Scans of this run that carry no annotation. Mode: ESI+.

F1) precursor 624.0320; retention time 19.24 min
m/z 477.9879 (I 6)
m/z 540.0045 (I 13)
m/z 558.0143 (I 4)
m/z 622.0287 (I 100)

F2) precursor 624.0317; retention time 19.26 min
m/z 393.9698 (I 4)
m/z 477.9890 (I 5)
m/z 540.0047 (I 16)
m/z 558.0132 (I 5)
m/z 622.0290 (I 100)

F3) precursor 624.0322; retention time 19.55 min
m/z 477.9883 (I 5)
m/z 540.0052 (I 12)
m/z 558.0140 (I 4)
m/z 622.0287 (I 100)

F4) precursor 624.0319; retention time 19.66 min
m/z 477.9883 (I 5)
m/z 540.0056 (I 13)
m/z 558.0151 (I 4)
m/z 622.0289 (I 100)

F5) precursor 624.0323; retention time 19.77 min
m/z 477.9871 (I 6)
m/z 540.0046 (I 13)
m/z 558.0151 (I 5)
m/z 622.0289 (I 100)

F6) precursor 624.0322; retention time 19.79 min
m/z 477.9885 (I 5)
m/z 540.0045 (I 11)
m/z 558.0148 (I 4)
m/z 622.0289 (I 100)

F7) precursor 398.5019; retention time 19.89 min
m/z 113.9636 (I 24)
m/z 115.9602 (I 100)
m/z 116.9721 (I 23)
m/z 117.9598 (I 43)
m/z 125.9905 (I 21)
m/z 131.9725 (I 20)
m/z 133.9702 (I 48)
m/z 227.9264 (I 34)
m/z 247.9349 (I 27)
m/z 269.9320 (I 26)
m/z 271.9302 (I 39)
m/z 274.9736 (I 21)
m/z 295.9774 (I 27)
m/z 316.9828 (I 21)
m/z 333.9513 (I 21)
m/z 371.9588 (I 22)
m/z 374.0318 (I 21)
m/z 393.9656 (I 30)

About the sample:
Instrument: maXis
Study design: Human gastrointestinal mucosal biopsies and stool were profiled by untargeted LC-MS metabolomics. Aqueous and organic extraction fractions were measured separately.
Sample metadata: run type: blank; method: aqueous extract, maXis
Data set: Human dataset
